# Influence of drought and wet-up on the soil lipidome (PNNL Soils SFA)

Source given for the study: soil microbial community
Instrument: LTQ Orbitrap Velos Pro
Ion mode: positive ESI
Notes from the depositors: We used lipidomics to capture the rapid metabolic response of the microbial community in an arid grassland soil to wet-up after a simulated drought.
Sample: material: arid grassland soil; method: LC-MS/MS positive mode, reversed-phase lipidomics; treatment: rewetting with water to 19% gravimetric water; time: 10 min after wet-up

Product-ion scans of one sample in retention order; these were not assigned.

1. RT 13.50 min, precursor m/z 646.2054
25-100%:
373.067, 597.208, 610.904, 627.639, 628.586
5-25%:
224.028, 225.036, 357.072, 358.122, 359.061, 371.081, 372.175, 374.119, 375.139, 381.409, 447.136, 449.105, 564.682, 581.184, 586.512, 596.347, 603.694, 604.697, 629.653
0-5%:
223.028, 356.064, 379.281, 382.311, 433.250, 446.335, 448.177, 548.635, 578.398, 595.370, 600.736, 614.518

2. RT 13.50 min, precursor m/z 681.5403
25-100%:
403.149, 421.378, 422.381, 423.385, 449.373, 450.376, 451.379, 645.628
5-25%:
199.180, 209.128, 227.175, 231.169, 232.174, 308.196, 322.211, 364.357, 381.383, 421.279, 469.387
0-5%:
100.112, 181.134, 185.164, 195.112, 200.184, 213.158, 228.179, 322.310, 355.297, 371.122, 393.284, 467.385, 468.387, 564.468, 663.632

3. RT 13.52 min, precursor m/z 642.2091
25-100%:
237.079, 281.050, 355.069
5-25%:
223.063, 266.999, 285.008, 299.060, 341.018, 359.028
0-5%:
97.943, 116.069, 144.951, 150.198, 174.218, 221.083, 287.129, 440.323

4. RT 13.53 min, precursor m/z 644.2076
25-100%:
373.190, 595.054, 626.573
5-25%:
223.133, 355.082, 356.081, 357.080, 371.114, 372.185, 445.123, 446.229, 447.142, 609.270, 625.531
0-5%:
207.052, 224.046, 224.951, 431.233, 564.653, 579.182, 612.523, 616.631

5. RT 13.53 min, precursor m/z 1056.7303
25-100%:
643.387, 661.392, 1038.758
0-5%:
592.471, 625.390, 662.022, 891.782

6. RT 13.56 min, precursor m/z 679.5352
25-100%:
566.445, 580.389
5-25%:
231.132, 344.238, 449.379, 548.424, 562.468, 651.522
0-5%:
213.084, 227.091, 467.339, 581.010, 661.465

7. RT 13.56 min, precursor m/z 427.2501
25-100%:
427.251
5-25%:
179.001, 194.996, 247.064, 261.079, 263.058, 265.074, 279.090
0-5%:
164.985, 167.034, 180.980, 192.980, 196.975, 197.011, 210.991, 213.006, 223.097, 229.001, 277.074, 279.053, 281.069, 295.085, 297.063, 329.141, 345.141, 347.152, 409.346

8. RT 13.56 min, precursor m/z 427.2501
25-100%:
178.937, 246.991, 260.984, 329.053, 409.272
5-25%:
164.952, 194.912, 223.029, 262.997, 277.006, 279.045, 343.096, 345.072, 347.073, 371.244, 391.467
0-5%:
181.035, 193.086, 196.930, 205.175, 211.036, 264.997, 271.105, 357.336, 359.218, 381.404, 411.236

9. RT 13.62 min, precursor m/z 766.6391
25-100%:
679.497, 748.650, 749.579
5-25%:
708.610, 730.652, 731.549, 747.751
0-5%:
231.110, 380.418, 385.408, 641.569, 690.602, 698.563, 703.617, 705.540, 712.602, 721.600, 722.648, 729.638, 738.572

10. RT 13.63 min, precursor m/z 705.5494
25-100%:
164.093, 199.180, 245.186, 433.378, 447.394, 461.373, 475.389
5-25%:
132.102, 165.098, 227.175, 231.170, 348.289, 362.305, 366.301
0-5%:
95.085, 109.101, 118.086, 121.101, 123.116, 135.117, 150.077, 151.061, 155.118, 185.165, 200.164, 380.318, 478.398, 479.384, 492.415, 546.464, 687.580

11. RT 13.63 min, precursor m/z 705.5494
25-100%:
592.479, 606.550, 687.607
5-25%:
231.138, 245.153, 344.302, 358.270, 461.401, 475.408, 574.499, 588.480, 605.877, 677.641, 686.672
0-5%:
164.073, 199.147, 227.147, 433.428, 479.410, 493.455, 564.477, 578.589, 669.703, 688.592

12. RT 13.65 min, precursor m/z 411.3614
25-100%:
393.326
5-25%:
156.977, 163.065, 191.170, 253.219, 271.053, 327.224, 355.234, 383.267, 392.405, 394.347
0-5%:
107.055, 123.160, 135.011, 161.095, 171.063, 173.091, 177.152, 201.199, 203.124, 213.056, 219.226, 225.169, 229.153, 247.184, 275.174, 281.177, 287.174, 289.095, 299.190, 313.253, 331.343, 341.249, 351.372, 365.324, 375.408

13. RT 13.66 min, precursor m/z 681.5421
25-100%:
567.519, 568.471, 582.461, 663.621
5-25%:
231.082, 232.094, 450.391, 451.404, 534.318, 549.466, 550.446, 563.487, 564.546, 566.404, 581.502, 645.641, 653.492, 662.521
0-5%:
344.263, 345.244, 346.285, 421.378, 449.344, 469.492, 548.438, 562.455, 580.541, 664.540

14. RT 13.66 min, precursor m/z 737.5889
25-100%:
718.689, 719.611
5-25%:
679.583, 701.462, 720.558
0-5%:
409.376, 423.430, 481.391, 651.548, 669.414, 677.715, 681.460, 691.651, 692.685, 702.403, 705.691, 709.556

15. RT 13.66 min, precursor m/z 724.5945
25-100%:
231.170, 421.378, 449.373
5-25%:
132.102, 185.165, 186.148, 199.180, 213.159, 227.175, 336.290, 413.275, 466.399, 467.384, 520.448, 577.528, 578.533, 682.579
0-5%:
118.086, 184.073, 217.155, 299.231, 344.251, 403.368, 408.380, 409.384, 463.389, 474.374, 486.343, 534.462, 566.449, 596.541, 651.543, 676.568, 677.569, 688.578, 706.654

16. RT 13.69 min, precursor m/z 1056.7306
25-100%:
629.404, 643.353, 647.384, 661.393, 1038.722
5-25%:
592.301, 891.595
0-5%:
578.406, 611.260, 625.442, 679.581, 691.519, 873.686, 988.782, 1020.857, 1021.638, 1024.770, 1039.774

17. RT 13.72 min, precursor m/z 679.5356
25-100%:
566.471, 580.460
5-25%:
231.119, 344.242, 449.374, 548.462, 562.481, 661.573
0-5%:
213.112, 467.362, 651.589

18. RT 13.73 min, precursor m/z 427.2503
25-100%:
178.952, 247.015, 260.993, 329.099, 409.348
5-25%:
164.981, 195.044, 223.026, 263.024, 276.988, 279.091, 343.235, 345.151, 347.171, 371.235, 391.364
0-5%:
180.933, 197.012, 203.153, 205.223, 225.160, 245.286, 255.187, 265.029, 271.223, 287.177, 289.209, 303.090, 339.188, 353.402, 357.227, 359.264, 381.398, 399.307, 410.384, 411.238

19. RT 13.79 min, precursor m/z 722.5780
25-100%:
704.602, 705.619
5-25%:
620.425, 654.487, 664.514, 686.654, 687.673, 703.683
0-5%:
409.433, 582.374, 638.390, 653.807, 663.758, 666.500, 676.670, 678.636, 685.982, 694.458

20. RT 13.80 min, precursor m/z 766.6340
25-100%:
747.792, 748.634, 749.586
5-25%:
380.346, 679.636, 708.602, 730.626, 731.549
0-5%:
381.344, 439.382, 640.325, 642.388, 698.517, 705.635, 706.612, 707.749, 713.577, 720.620, 721.712, 734.742, 738.505

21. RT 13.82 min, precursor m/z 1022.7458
25-100%:
201.123, 296.196, 314.206, 368.353, 396.348, 397.244, 465.367, 550.458, 578.451, 591.384, 609.396
5-25%:
155.118, 173.128, 231.169, 268.201, 310.211, 379.234, 381.293, 383.232, 409.281, 427.293, 449.328, 451.288, 468.318, 478.301, 483.379, 496.311, 510.334, 532.444, 563.383, 581.406, 596.460, 627.410, 771.613, 774.579, 827.141

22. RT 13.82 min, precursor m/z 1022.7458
25-100%:
609.435, 627.452, 1004.775
5-25%:
558.433, 891.736
0-5%:
591.346, 645.520, 873.804, 986.712, 994.814

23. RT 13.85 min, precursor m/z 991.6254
25-100%:
513.315, 642.509, 789.529, 807.509, 902.607, 920.668, 963.684, 973.630
5-25%:
283.076, 311.088, 424.217, 479.392, 495.237, 497.410, 660.478, 920.043, 946.728
0-5%:
543.489, 568.496, 582.347, 681.534, 723.534, 731.602, 805.690, 828.491, 844.580, 862.630, 921.287, 955.905, 974.821

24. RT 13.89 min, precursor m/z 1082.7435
25-100%:
643.411, 661.456, 1024.854, 1064.781
0-5%:
592.391, 625.264, 628.610, 629.555, 647.560, 899.797, 917.779, 1023.874, 1046.640

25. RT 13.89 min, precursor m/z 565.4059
25-100%:
425.281, 497.397, 547.473
5-25%:
203.137, 271.262, 293.248, 347.253, 349.267, 361.250, 363.293, 413.250, 427.362, 429.316, 441.290, 459.424, 473.410, 479.344, 481.377, 495.443, 509.389, 529.503, 535.454, 546.544
0-5%:
215.221, 221.102, 269.209, 291.064, 345.298, 357.339, 373.324, 375.265, 395.333, 411.344, 463.186, 533.501, 548.424

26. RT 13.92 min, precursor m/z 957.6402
25-100%:
479.299, 755.537, 773.528, 886.614, 929.677, 939.714
5-25%:
277.083, 390.248, 642.478, 660.478, 844.722, 868.586
0-5%:
249.123, 461.287, 478.426, 497.407, 912.779, 938.906

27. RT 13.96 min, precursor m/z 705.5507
25-100%:
592.463, 606.472, 687.625
5-25%:
231.096, 344.268, 475.384, 574.543, 686.766
0-5%:
245.145, 493.416, 588.494, 669.687, 677.547, 688.669

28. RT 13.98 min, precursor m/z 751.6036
25-100%:
184.073, 245.186, 449.374, 474.377, 475.381, 512.357
5-25%:
109.101, 120.115, 156.912, 185.080, 188.145, 218.897, 227.176, 236.150, 282.188, 303.748, 348.934, 381.970, 421.381, 432.042, 445.298, 456.363, 491.531, 513.360, 733.505

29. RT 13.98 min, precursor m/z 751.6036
25-100%:
474.404, 693.610, 706.603, 733.605
5-25%:
456.354, 475.415, 512.306, 693.002, 705.669, 715.608, 719.608, 732.803, 734.525
0-5%:
184.002, 245.117, 380.429, 438.367, 457.449, 494.418, 495.361, 513.382, 562.431, 579.571, 625.350, 647.647, 665.616, 675.663, 683.274, 691.709, 695.591, 697.697, 701.648, 707.587, 716.621, 718.688, 723.552

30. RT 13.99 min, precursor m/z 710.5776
25-100%:
692.569
5-25%:
516.544, 530.555, 674.620, 693.579, 710.578
0-5%:
513.500, 534.517, 548.574, 652.574, 675.559

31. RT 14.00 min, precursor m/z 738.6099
25-100%:
199.180, 245.186, 421.379, 449.373
5-25%:
132.102, 200.164, 227.175, 336.289, 427.291, 466.400, 467.384, 534.462, 580.468
0-5%:
184.073, 314.207, 354.300, 399.295, 403.367, 552.474, 562.457, 665.555

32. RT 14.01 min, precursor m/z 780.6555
25-100%:
184.073, 245.186, 351.256, 352.260, 449.375, 762.627
5-25%:
114.140, 194.224, 199.181, 207.125, 226.176, 256.185, 279.188, 339.060, 404.334, 421.380, 424.845, 526.924, 566.442, 669.082, 675.885, 742.552

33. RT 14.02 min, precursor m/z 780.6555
25-100%:
693.591, 762.682
5-25%:
409.437, 410.434, 692.633, 722.604, 744.663, 763.703
0-5%:
245.199, 351.252, 352.323, 358.357, 712.493, 720.713, 748.653, 752.779

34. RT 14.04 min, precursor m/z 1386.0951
25-100%:
693.618
5-25%:
449.514, 580.462, 1341.967, 1368.034, 1368.997
0-5%:
358.291, 467.385, 581.617, 610.835, 665.493, 692.048, 695.690, 782.608, 953.525, 1031.019, 1060.845, 1073.979, 1090.485, 1327.814, 1343.021, 1348.187, 1350.026, 1367.279

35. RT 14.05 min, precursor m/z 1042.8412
25-100%:
1024.830, 1025.693
5-25%:
744.667, 764.294, 941.018, 974.831, 984.875, 1006.862, 1010.809
0-5%:
375.247, 450.420, 535.753, 548.304, 601.573, 627.596, 638.679, 666.592, 712.676, 746.852, 748.802, 762.194, 765.403, 804.442, 845.307, 846.534, 906.631, 912.321, 916.937, 944.215, 982.529, 987.590, 989.019, 998.902, 1007.938, 1011.655, 1026.596

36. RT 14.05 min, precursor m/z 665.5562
25-100%:
466.422, 534.484, 647.588
5-25%:
200.075, 313.238, 384.345, 401.371, 449.387, 552.453, 580.536, 609.516, 629.535, 646.761, 648.586
0-5%:
295.249, 463.488, 467.380, 563.457, 581.463, 597.483, 605.458, 607.613, 608.868, 633.392

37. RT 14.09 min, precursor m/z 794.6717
25-100%:
776.623
5-25%:
693.662, 748.603, 758.666, 777.517
0-5%:
730.649, 734.057, 734.704, 736.673, 750.672, 759.572, 762.778, 766.627, 767.734

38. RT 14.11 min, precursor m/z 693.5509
25-100%:
580.441
5-25%:
245.114, 358.232, 449.363, 562.414
0-5%:
227.111, 467.350, 579.152, 665.595, 675.579

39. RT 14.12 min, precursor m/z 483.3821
25-100%:
423.399, 427.252, 465.392
5-25%:
191.205, 215.167, 233.092, 277.182, 359.190, 391.409, 405.348, 409.342, 415.233, 441.393, 464.384, 466.312
0-5%:
121.069, 135.039, 149.091, 175.090, 177.172, 189.131, 203.165, 205.208, 217.137, 245.202, 247.225, 261.251, 279.071, 285.159, 287.257, 343.266, 345.295, 373.333, 422.458, 428.362, 447.448

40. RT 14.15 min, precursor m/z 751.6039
25-100%:
693.597, 733.578, 751.593
5-25%:
706.935, 715.620, 732.479
0-5%:
245.146, 391.452, 437.343, 525.492, 589.487, 625.573, 627.519, 649.535, 655.424, 683.617, 688.612, 689.478, 695.413, 705.725, 719.557, 723.564, 734.711
